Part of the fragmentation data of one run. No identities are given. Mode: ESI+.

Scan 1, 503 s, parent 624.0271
'622.0234','100'; '540.0007','12'; '477.9837','6'
'558.0090','4'; '475.9896','3'; '393.9664','3'
'455.9826','3'; '413.9706','2'; '624.0284','2'
'541.0043','2'; '415.9680','2'

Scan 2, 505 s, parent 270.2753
'270.2761','100'; '116.1043','10'; '93.0677','7'
'130.1233','7'; '252.2691','5'; '133.1015','5'
'146.9952','5'; '102.0946','5'; '149.0814','5'
'144.9982','4'; '147.0819','4'; '201.1249','4'
'267.8095','4'; '224.2308','4'; '187.1129','4'
'145.1012','4'; '201.1632','4'; '111.0766','4'

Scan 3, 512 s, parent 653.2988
'653.2980','100'; '369.1802','69'; '337.3068','59'
'597.2361','50'; '367.1631','43'; '181.0262','29'
'283.1096','24'; '351.2458','23'; '313.1208','22'
'598.2432','21'; '184.0729','21'; '371.1870','17'
'282.2791','16'; '541.1737','15'; '370.1848','15'
'277.2158','14'; '596.2467','13'; '311.0991','13'

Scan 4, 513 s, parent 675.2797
'675.2783','100'; '184.0722','64'; '409.1761','14'
'673.2817','11'; '407.1560','11'; '365.2730','11'
'373.2102','10'; '145.0387','10'; '256.9389','10'
'155.1140','10'; '464.3157','9'; '252.1690','9'
'257.2448','9'; '302.1960','9'; '413.8051','9'
'182.7913','9'; '351.2507','9'; '442.1802','9'

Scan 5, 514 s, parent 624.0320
'622.0281','100'; '540.0042','12'; '558.0156','5'
'477.9875','5'; '455.9855','3'; '393.9694','3'
'475.9914','3'; '624.0335','2'; '413.9752','2'
'415.9711','2'

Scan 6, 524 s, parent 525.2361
'525.2354','100'; '391.1628','7'; '339.2207','3'
'361.1541','3'; '339.3996','2'; '242.9494','2'
'259.9908','2'; '312.7464','2'; '353.4131','2'
'407.1480','2'; '423.0881','2'; '350.3816','2'
'271.1923','2'; '172.1211','2'; '176.0156','2'
'282.1991','2'; '340.2167','2'; '227.0482','2'

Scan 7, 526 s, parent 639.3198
'639.3173','100'; '353.1876','93'; '297.1261','41'
'527.1947','30'; '583.2565','30'; '377.0910','29'
'279.1194','22'; '223.0493','21'; '184.0707','20'
'287.1426','17'; '584.2567','15'; '525.2451','15'
'119.0402','13'; '175.0129','13'; '335.2777','13'
'354.1898','12'; '585.3265','12'; '274.8380','11'

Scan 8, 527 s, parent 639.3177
'353.1834','100'; '639.3208','70'; '583.2571','33'
'297.1236','24'; '354.1894','23'; '527.1946','23'
'279.1143','18'; '264.2657','14'; '175.0134','14'
'393.0811','13'; '525.2239','13'; '584.2566','13'
'377.0906','13'; '585.2688','13'; '528.2042','12'
'231.0799','12'; '341.2991','12'; '319.2516','11'

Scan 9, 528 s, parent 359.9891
'341.2094','100'; '299.2009','39'; '201.0886','36'
'298.1915','27'; '342.2124','23'; '311.1664','21'
'300.2077','17'; '257.1546','15'; '258.1543','13'
'192.0981','12'; '151.9907','10'; '174.9018','10'
'187.0747','10'; '265.0278','10'; '202.1028','10'
'357.2275','10'; '175.8626','9'; '215.1434','9'

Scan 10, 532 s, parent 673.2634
'673.2609','100'; '184.0718','18'; '535.5178','14'
'161.1000','12'; '181.0994','12'; '385.1683','11'
'150.0974','11'; '226.1775','11'; '278.2826','11'
'283.2821','11'; '635.2923','11'; '161.1353','11'
'344.2913','11'; '447.2441','11'; '121.0987','10'
'144.9932','10'; '385.9294','10'; '429.2434','10'

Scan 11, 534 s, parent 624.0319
'622.0288','100'; '540.0042','13'; '477.9874','5'
'558.0154','4'; '393.9684','4'; '475.9916','4'
'455.9867','3'; '624.0329','3'; '413.9748','2'
'415.9702','2'

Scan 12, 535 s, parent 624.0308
'622.0283','100'; '540.0039','14'; '477.9882','6'
'393.9706','4'; '558.0146','4'; '475.9921','3'
'455.9861','3'; '413.9753','3'; '331.9528','2'
'415.9704','2'; '624.0304','2'

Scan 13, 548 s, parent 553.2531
'553.2528','100'; '419.1815','9'; '163.0136','5'
'478.3305','4'; '420.1826','4'; '551.3236','4'
'257.2451','4'; '331.2078','4'; '259.1643','3'
'186.0087','3'; '551.4099','3'; '199.0585','3'
'353.8801','3'; '550.5172','3'; '111.1130','3'
'369.1407','3'; '123.0421','3'; '163.0763','3'

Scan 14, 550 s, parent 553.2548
'553.2546','100'; '301.2060','18'; '426.8127','11'
'419.1835','10'; '184.0736','9'; '295.1960','9'
'331.2117','9'; '343.2002','8'; '102.0928','8'
'479.3262','8'; '207.0802','8'; '169.1014','8'
'175.1516','8'; '423.3578','8'; '496.2913','7'
'412.7785','7'; '551.3745','6'; '210.0312','6'

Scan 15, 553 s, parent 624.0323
'622.0287','100'; '540.0051','12'; '477.9890','6'
'558.0141','5'; '393.9704','3'; '455.9861','3'
'475.9917','3'; '624.0328','3'; '413.9738','3'

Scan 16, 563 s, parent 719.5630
'184.0724','100'; '577.5147','17'; '239.2362','11'
'578.5200','9'; '313.2666','8'; '293.2816','6'
'166.0137','6'; '405.3341','6'; '173.0977','6'
'184.1032','6'; '491.3526','6'; '364.2608','6'
'107.0893','6'; '138.8811','6'; '308.1197','6'
'181.0832','5'; '578.1345','5'; '290.8392','5'

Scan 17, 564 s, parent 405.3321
'184.0733','100'; '405.3358','76'; '264.2679','19'
'339.2188','17'; '321.2085','17'; '386.2495','14'
'215.0766','13'; '270.1555','13'; '332.1112','13'
'149.0034','12'; '337.1984','12'; '257.0662','12'
'230.7653','12'; '297.2884','12'; '127.1147','11'
'354.1869','11'; '352.1808','11'; '173.1317','11'

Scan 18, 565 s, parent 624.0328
'622.0284','100'; '540.0045','11'; '477.9878','6'
'558.0144','4'; '393.9693','3'; '455.9849','3'
'624.0317','2'; '475.9934','2'

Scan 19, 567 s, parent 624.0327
'622.0285','100'; '540.0047','13'; '477.9880','7'
'558.0157','5'; '455.9862','4'; '393.9705','4'
'475.9921','4'; '331.9525','3'; '415.9711','3'
'413.9759','2'; '624.0314','2'

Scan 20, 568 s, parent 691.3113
'691.3098','100'; '184.0729','32'; '618.3074','5'
'233.1601','4'; '615.2664','4'; '351.2788','4'
'331.1810','4'; '415.7280','4'; '495.2160','4'
'639.9803','4'; '146.0699','3'; '138.0532','3'
'641.0066','3'; '434.1498','3'; '535.8322','3'
'261.0335','3'; '622.0151','3'; '393.0928','3'

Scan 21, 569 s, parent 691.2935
'691.2910','100'; '184.0672','35'; '181.0198','13'
'393.1694','11'; '558.1974','7'; '147.1203','7'
'123.0368','6'; '526.4091','6'; '327.2787','6'
'233.0843','6'; '418.7218','6'; '485.2393','6'
'296.8013','6'; '629.3328','6'; '113.0589','6'
'391.3270','6'; '552.5105','6'; '253.2685','6'

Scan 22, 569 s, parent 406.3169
'184.0676','100'; '264.2592','100'; '360.3106','76'
'124.9962','32'; '265.2655','32'; '406.3174','28'
'174.9866','24'; '181.0546','19'; '168.9911','14'
'167.0356','14'; '170.9902','14'; '324.1772','13'
'78.1057','13'; '196.9167','13'; '253.0724','13'
'121.0976','13'; '305.1915','13'; '140.9939','13'

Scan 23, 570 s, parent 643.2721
'643.2716','100'; '236.9365','34'; '195.9135','15'
'213.9207','11'; '254.9509','10'; '156.9849','9'
'115.9603','9'; '394.1751','8'; '301.1422','8'
'231.9338','8'; '185.0023','7'; '623.2956','6'
'210.9277','6'; '397.2241','6'; '184.0665','6'
'302.1330','6'; '368.3718','6'; '304.8374','6'

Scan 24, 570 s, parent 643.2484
'643.2474','100'; '195.9074','8'; '236.9325','8'
'115.9554','6'; '623.2736','5'; '213.9171','5'
'185.0599','4'; '192.9129','4'; '112.9564','3'
'156.9811','3'; '254.9376','3'; '423.2285','3'
'184.0613','3'; '605.8457','3'; '210.9261','3'
'134.0979','3'; '397.2220','2'; '398.2150','2'

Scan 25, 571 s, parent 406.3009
'184.0606','100'; '185.0651','26'; '264.2527','18'
'322.1518','12'; '222.2016','10'; '124.9883','10'
'184.9972','9'; '345.2002','8'; '163.0041','8'
'199.0654','8'; '199.0179','7'; '250.2341','7'
'297.8007','7'; '340.1370','7'; '150.9704','7'
'301.2166','6'; '149.0132','6'; '135.9596','6'

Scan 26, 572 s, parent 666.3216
'621.2684','100'; '622.2688','34'; '621.9866','22'
'623.2715','12'; '565.2101','11'; '263.2564','7'
'184.0606','7'; '342.4199','7'; '266.0373','7'
'392.4292','6'; '171.0190','6'; '326.9912','6'
'331.9268','6'; '329.2055','6'; '622.0422','6'
'477.9571','6'; '557.9666','6'; '476.2209','6'

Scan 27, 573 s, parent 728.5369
'337.2642','100'; '338.2664','33'; '184.0673','23'
'392.2839','20'; '339.2778','17'; '587.5179','13'
'263.2273','11'; '308.2912','10'; '307.2902','10'
'589.5390','8'; '149.1261','7'; '95.0834','7'
'179.1765','7'; '111.1144','7'; '393.2840','7'
'312.3169','7'; '175.1458','7'; '93.0660','6'

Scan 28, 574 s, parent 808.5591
'184.0681','100'; '146.9782','81'; '808.5573','44'
'749.4830','42'; '625.4941','41'; '626.4993','29'
'604.5252','27'; '603.5164','26'; '750.4907','24'
'627.5098','10'; '337.2702','9'; '506.3424','9'
'185.0737','9'; '109.0961','8'; '341.2925','8'
'207.9907','8'; '121.0976','8'; '623.4822','6'

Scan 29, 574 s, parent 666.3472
'622.0096','100'; '621.2912','59'; '184.0700','24'
'622.2966','24'; '313.1568','22'; '623.3097','18'
'623.0095','18'; '233.0479','13'; '339.2736','12'
'622.1607','12'; '276.7719','12'; '201.0102','12'
'441.7593','11'; '199.0170','11'; '394.2383','11'
'385.2324','11'; '401.7492','11'; '614.3043','11'

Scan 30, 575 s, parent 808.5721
'184.0701','100'; '146.9796','62'; '808.5734','35'
'625.5092','31'; '749.4998','26'; '603.5269','16'
'626.5097','14'; '750.5016','11'; '604.5328','11'
'185.0764','7'; '124.9955','7'; '147.9842','6'
'751.5183','5'; '752.5038','5'; '627.5148','4'
'623.4871','4'; '577.5049','4'; '406.3224','4'

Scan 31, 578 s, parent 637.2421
'581.1849','100'; '393.0469','43'; '637.2405','41'
'525.1277','38'; '582.1873','36'; '336.9899','35'
'526.1321','11'; '147.1018','8'; '394.0494','7'
'583.1911','7'; '469.0707','6'; '239.0226','6'
'337.9928','5'; '295.0805','3'; '260.9661','2'

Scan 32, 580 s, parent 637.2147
'581.1596','100'; '393.0297','38'; '525.1040','38'
'336.9751','35'; '582.1615','28'; '637.2131','27'
'147.0949','8'; '526.1061','8'; '469.0488','6'
'583.1638','6'; '394.0326','5'; '337.9779','4'
'239.0117','4'; '295.0664','2'

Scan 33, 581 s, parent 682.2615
'582.1602','100'; '638.2153','75'; '581.1567','52'
'583.1625','35'; '526.1041','32'; '393.0274','28'
'639.2173','24'; '637.2113','21'; '336.9746','18'
'394.0330','16'; '525.1019','14'; '584.1672','9'
'337.9775','8'; '640.2172','7'; '527.1105','5'
'395.0329','4'; '470.0532','4'; '582.2438','4'

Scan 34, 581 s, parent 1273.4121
'637.2101','100'; '581.1552','33'; '638.2128','31'
'582.1585','10'; '639.2144','6'; '525.1010','4'

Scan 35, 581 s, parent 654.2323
'581.1551','100'; '637.2103','69'; '582.1576','31'
'393.0267','29'; '525.1006','26'; '638.2115','26'
'336.9727','17'; '526.1050','10'; '639.2133','7'
'469.0454','6'; '583.1604','4'; '394.0295','4'
'239.0077','3'; '147.0941','3'; '527.1037','3'
'470.0506','3'

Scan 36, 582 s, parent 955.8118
'637.2095','100'; '581.1551','69'; '638.2123','40'
'582.1588','22'; '525.1008','10'; '639.2135','8'
'393.0264','6'; '583.1602','4'; '336.9737','3'
'526.1030','2'

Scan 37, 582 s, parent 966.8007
'637.2086','100'; '659.1873','97'; '581.1541','65'
'660.1885','45'; '638.2116','43'; '582.1577','21'
'525.1005','14'; '661.1951','12'; '639.2141','11'
'393.0251','8'; '583.1595','5'; '526.1007','4'
'336.9710','4'; '677.1938','3'; '584.1661','2'
'640.2181','2'; '662.1925','2'

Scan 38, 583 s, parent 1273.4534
'637.2298','100'; '581.1740','39'; '638.2325','33'
'582.1759','12'; '639.2354','7'; '525.1169','4'
'583.1810','3'; '393.0370','2'

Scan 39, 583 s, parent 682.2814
'582.1771','100'; '638.2330','88'; '581.1727','55'
'526.1194','37'; '583.1768','37'; '637.2295','36'
'393.0406','34'; '394.0441','31'; '639.2297','26'
'336.9822','23'; '525.1177','21'; '527.1252','14'
'337.9835','10'; '469.0562','9'; '147.0997','9'
'640.2328','8'; '395.0439','7'; '470.0610','7'

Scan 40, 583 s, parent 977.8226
'659.2079','100'; '660.2128','42'; '661.2150','11'
'637.2321','11'; '581.1740','6'; '638.2297','6'
'659.3090','4'; '677.2155','3'; '525.1178','2'
'582.1733','2'; '184.0513','2'

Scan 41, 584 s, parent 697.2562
'659.2089','100'; '660.2119','21'; '581.1725','19'
'637.2289','12'; '525.1149','7'; '582.1776','6'
'638.2316','6'; '393.0381','3'; '639.2333','3'
'184.0527','3'; '336.9849','3'; '659.3354','3'

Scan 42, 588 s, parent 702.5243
'184.0687','100'; '339.2797','92'; '340.2840','23'
'659.2696','22'; '279.2608','19'; '265.2464','19'
'364.2486','19'; '660.2684','15'; '308.2924','11'
'313.2601','10'; '149.1266','10'; '563.5311','9'
'266.2773','9'; '337.2716','9'; '185.0719','9'
'282.2628','9'; '95.0811','9'; '247.2330','8'

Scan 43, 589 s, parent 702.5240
'184.0688','100'; '339.2796','73'; '340.2859','22'
'659.2723','18'; '135.1143','13'; '364.2507','12'
'563.5209','11'; '265.2446','8'; '660.2734','8'
'561.5068','8'; '279.2574','8'; '311.2499','7'
'337.2684','7'; '313.2682','6'; '95.0831','6'
'107.0837','6'; '341.2872','5'; '121.0972','5'

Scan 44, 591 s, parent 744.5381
'184.0681','100'; '603.5196','13'; '604.5270','12'
'185.0745','6'; '95.0805','5'; '606.5366','5'
'339.2787','4'; '137.1290','4'; '163.1412','4'
'337.2542','3'; '186.0723','3'; '605.8515','3'
'184.9217','3'; '605.5217','3'; '367.2825','3'
'263.2320','3'; '741.5340','3'; '163.8020','3'

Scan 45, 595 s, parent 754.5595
'184.0691','100'; '363.2836','34'; '361.2647','18'
'392.2853','14'; '365.2908','11'; '613.5474','10'
'364.2822','10'; '121.0982','8'; '119.0803','8'
'146.9800','7'; '147.1145','7'; '149.0943','7'
'123.0777','7'; '307.2879','6'; '391.3085','6'
'289.2505','6'; '249.1910','6'; '337.2685','6'

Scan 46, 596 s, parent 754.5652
'184.0720','100'; '363.2861','21'; '361.2698','15'
'337.2685','11'; '294.3091','11'; '392.2904','10'
'146.9794','10'; '364.2852','9'; '391.3159','9'
'504.3389','9'; '184.1038','8'; '613.5428','8'
'124.9959','7'; '185.0541','7'; '141.1696','6'
'697.4684','6'; '506.3503','6'; '169.1003','5'

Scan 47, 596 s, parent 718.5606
'184.0719','100'; '577.5194','12'; '185.0775','10'
'340.2895','9'; '378.2718','8'; '339.2840','8'
'578.5234','7'; '579.5258','7'; '93.0697','7'
'124.9944','6'; '293.2824','5'; '280.2960','5'
'167.1440','5'; '718.5606','4'; '139.1404','4'
'327.2869','4'; '363.2083','4'; '227.1694','4'

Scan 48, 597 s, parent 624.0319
'622.0284','100'; '540.0049','16'; '477.9881','8'
'558.0153','5'; '393.9693','4'; '475.9909','4'
'455.9864','3'; '413.9742','3'; '624.0319','2'
'541.0066','2'; '351.9593','2'; '331.9534','2'

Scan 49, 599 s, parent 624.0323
'622.0291','100'; '540.0045','14'; '477.9877','7'
'558.0161','6'; '455.9857','4'; '475.9917','3'
'415.9714','3'; '393.9691','3'; '413.9740','3'
'331.9546','2'; '624.0307','2'; '541.0064','2'

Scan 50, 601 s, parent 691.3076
'691.3066','100'; '184.0727','15'; '622.0192','6'
'313.2720','5'; '671.3405','5'; '415.3486','5'
'551.5339','5'; '137.1313','5'; '614.4001','4'
'633.0558','4'; '53.9966','4'; '250.0385','4'
'499.2776','4'; '255.0005','4'; '257.2369','4'
'379.7663','4'; '381.2242','4'; '602.5051','4'

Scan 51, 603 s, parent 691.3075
'691.3062','100'; '184.0699','8'; '689.5032','4'
'542.5030','3'; '266.2930','3'; '186.0782','3'
'162.0996','3'; '299.0991','3'; '403.3002','3'
'370.2165','3'; '439.1357','3'; '654.2764','3'
'429.0636','3'; '101.0804','2'; '494.1825','2'
'327.2801','2'; '630.4677','2'; '257.2401','2'

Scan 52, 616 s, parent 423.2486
'185.0076','100'; '184.9812','79'; '170.9937','74'
'189.0041','68'; '174.9910','53'; '158.9921','52'
'156.9795','49'; '341.1949','47'; '187.0222','46'
'190.9997','46'; '181.0500','45'; '200.9945','42'
'167.0374','40'; '160.9868','40'; '198.9998','39'
'173.0084','37'; '199.0220','36'; '359.2075','36'

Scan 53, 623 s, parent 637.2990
'353.1630','100'; '637.3011','87'; '165.0185','59'
'581.2389','49'; '354.1680','36'; '525.1822','33'
'241.0468','29'; '582.2403','23'; '297.1061','23'
'229.0862','23'; '583.2561','19'; '393.0632','17'
'239.0636','16'; '184.0594','16'; '526.1833','15'
'301.1417','11'; '441.1295','11'; '121.0212','10'

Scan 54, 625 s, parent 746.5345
'184.0644','100'; '605.5229','19'; '606.5255','14'
'185.0662','7'; '603.5074','6'; '265.2407','5'
'607.5231','4'; '604.5071','3'; '124.9950','3'
'339.2740','2'; '135.1110','2'; '149.1257','2'

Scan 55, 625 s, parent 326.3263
'326.3254','100'; '256.2531','75'; '285.2716','16'
'215.8814','15'; '233.8836','14'; '257.2506','12'
'169.0942','11'; '214.1997','11'; '103.0689','11'
'135.1151','10'; '192.8741','10'; '162.0961','10'
'243.8735','10'; '202.8568','10'; '228.8911','10'
'234.9321','10'; '107.0827','9'; '115.9591','9'

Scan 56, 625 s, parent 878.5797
'264.2565','100'; '518.4689','55'; '184.0642','50'
'536.4792','47'; '265.2579','22'; '506.4626','21'
'282.2688','19'; '537.4852','17'; '252.2598','14'
'603.4933','12'; '520.4843','12'; '97.0958','11'
'135.1111','11'; '272.2534','11'; '488.2217','10'
'293.9778','10'; '500.2812','8'; '502.3046','8'

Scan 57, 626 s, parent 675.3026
'675.2993','100'; '184.0664','30'; '313.2686','7'
'367.1997','6'; '264.2578','6'; '655.3240','5'
'466.2915','5'; '241.1137','5'; '311.1440','5'
'325.1967','5'; '619.2231','4'; '286.0297','4'
'443.0536','4'; '137.0526','4'; '178.1519','4'
'504.3154','4'; '289.1309','4'; '302.6842','4'

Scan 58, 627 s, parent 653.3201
'653.3203','100'; '300.2844','30'; '184.0690','20'
'281.1247','15'; '597.2516','15'; '227.0802','14'
'282.2790','12'; '283.1391','10'; '301.1093','9'
'353.1804','9'; '637.3239','9'; '367.0854','9'
'349.1811','9'; '102.9784','8'; '337.1808','8'
'294.2162','8'; '598.2608','8'; '256.0677','8'

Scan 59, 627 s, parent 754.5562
'184.0685','100'; '363.2800','30'; '364.2891','20'
'361.2665','16'; '93.0704','10'; '175.1454','9'
'614.5441','9'; '289.2796','8'; '506.3563','8'
'121.1001','8'; '331.2696','8'; '365.2889','7'
'362.2703','7'; '507.3420','7'; '171.1085','6'
'307.2922','6'; '551.5029','6'; '699.3281','6'

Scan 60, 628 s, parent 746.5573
'184.0701','100'; '605.5387','23'; '606.5425','11'
'603.5237','7'; '185.0719','4'; '607.5455','4'
'308.2896','4'; '339.2884','3'; '604.5244','3'
'149.1281','3'; '267.2642','2'; '341.2958','2'
'265.2449','2'; '123.1168','2'

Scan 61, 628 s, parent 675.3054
'675.3054','100'; '184.0714','41'; '264.2646','20'
'313.2668','19'; '311.2513','13'; '96.0866','12'
'124.9958','11'; '458.2937','11'; '288.8928','11'
'199.0082','10'; '389.1797','10'; '111.0445','10'
'351.2404','10'; '427.1559','10'; '341.6837','10'
'252.2602','9'; '604.7224','9'; '138.0536','9'

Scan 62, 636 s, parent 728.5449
'337.2672','100'; '589.5421','26'; '184.0696','25'
'339.2811','24'; '392.2841','22'; '338.2700','22'
'121.0982','11'; '308.2965','11'; '123.1125','11'
'294.3081','10'; '135.1149','10'; '263.2337','9'
'390.2715','8'; '149.1284','8'; '109.1001','7'
'307.2939','7'; '161.1263','7'; '292.2901','7'

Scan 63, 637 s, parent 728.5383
'337.2646','100'; '184.0675','51'; '339.2774','32'
'307.2892','19'; '338.2686','18'; '392.2823','16'
'587.5230','13'; '589.5461','12'; '263.2299','11'
'591.5260','10'; '393.2825','9'; '306.2706','9'
'295.3076','8'; '109.0979','7'; '448.3120','7'
'590.5419','7'; '365.2951','7'; '585.5234','6'

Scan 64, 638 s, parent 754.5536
'184.0680','100'; '363.2784','41'; '364.2832','16'
'146.9782','15'; '392.2824','14'; '339.2759','11'
'294.3094','11'; '185.0730','10'; '307.2870','9'
'393.2903','9'; '362.2675','9'; '337.2666','8'
'361.2628','8'; '466.3097','7'; '121.0971','7'
'613.5323','7'; '131.0789','7'; '186.0733','7'

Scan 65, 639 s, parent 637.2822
'637.2803','100'; '449.1314','27'; '581.2157','12'
'184.0652','7'; '271.1922','7'; '450.1327','6'
'147.1078','6'; '239.0375','5'; '525.1589','5'
'582.2259','5'; '393.0662','4'; '181.0169','3'
'237.1023','3'; '216.1397','3'; '369.1701','2'
'370.1664','2'; '352.1614','2'; '215.1343','2'

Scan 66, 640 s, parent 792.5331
'605.5260','100'; '184.0660','86'; '606.5305','49'
'185.0695','19'; '607.5339','19'; '352.2710','15'
'186.0706','15'; '265.2427','10'; '341.2910','8'
'604.5134','7'; '339.2759','5'; '155.0040','5'
'605.6384','5'; '247.2313','4'; '151.1438','4'
'267.2587','4'; '124.9947','4'; '608.5334','4'

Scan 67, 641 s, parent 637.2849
'637.2838','100'; '449.1338','31'; '581.2210','23'
'147.1120','11'; '184.0675','8'; '450.1372','8'
'239.0358','7'; '140.0651','6'; '283.0966','6'
'582.2322','6'; '271.1963','6'; '159.0740','6'
'254.9757','6'; '393.0699','5'; '295.0957','5'
'264.2603','5'; '213.0647','4'; '215.1318','4'

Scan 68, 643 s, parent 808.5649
'184.0691','100'; '146.9780','31'; '808.5646','26'
'625.5033','21'; '749.4927','17'; '603.5225','11'
'626.5063','10'; '750.5010','9'; '185.0718','8'
'604.5278','4'; '207.9927','4'; '627.5129','4'
'263.2309','3'; '173.1289','2'; '111.1133','2'
'124.9965','2'

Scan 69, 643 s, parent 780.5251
'184.0694','100'; '146.9781','14'; '185.0728','9'
'222.0826','8'; '650.4259','5'; '274.0871','5'
'599.4890','5'; '723.4788','5'; '724.4839','4'
'577.5037','4'; '341.1171','3'; '282.1017','3'
'354.1236','3'; '606.3936','3'; '124.9989','3'
'550.3408','3'; '337.2669','3'; '424.1981','2'

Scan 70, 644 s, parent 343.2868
'184.0730','100'; '264.2686','62'; '124.9987','29'
'265.2731','18'; '185.0767','17'; '266.2721','7'
'98.9840','6'; '256.2628','6'; '265.3141','6'
'103.8583','5'; '207.7713','5'; '135.1138','4'
'104.1056','4'; '266.3267','4'; '143.0093','4'
'186.0756','4'; '264.0721','4'; '202.8751','4'

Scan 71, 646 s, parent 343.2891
'184.0747','100'; '264.2699','76'; '124.9989','20'
'265.2721','15'; '166.0655','6'; '185.0782','5'
'98.9854','5'; '256.2662','4'; '257.2632','4'
'237.2477','3'; '107.0486','3'; '159.1172','3'
'96.0831','3'; '87.0228','3'; '121.1042','3'
'273.1662','3'; '157.0179','3'; '98.9393','3'

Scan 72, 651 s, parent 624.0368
'622.0323','100'; '540.0084','14'; '477.9906','5'
'558.0195','5'; '393.9722','4'; '475.9950','4'
'624.0359','3'; '541.0082','3'; '455.9892','3'
'415.9746','2'

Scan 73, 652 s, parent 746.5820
'184.0759','100'; '605.5590','25'; '606.5623','12'
'185.0792','7'; '744.6002','4'; '607.5656','3'
'603.5430','2'; '339.2912','2'

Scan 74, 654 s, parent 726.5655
'542.4943','100'; '666.4891','76'; '337.2767','69'
'543.4975','53'; '146.9825','38'; '667.4912','31'
'726.5638','26'; '184.0742','20'; '339.2931','15'
'392.2900','12'; '338.2793','11'; '307.2986','11'
'186.0819','9'; '668.4974','9'; '520.5183','8'
'521.5145','7'; '669.4922','6'; '587.5302','6'

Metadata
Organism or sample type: Homo sapiens
MS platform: maXis
Study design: Human gastrointestinal mucosal biopsies and stool were profiled by untargeted LC-MS metabolomics. Aqueous and organic extraction fractions were measured separately.
Method: organic extract, maXis
Material: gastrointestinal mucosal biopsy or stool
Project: Human dataset
MassIVE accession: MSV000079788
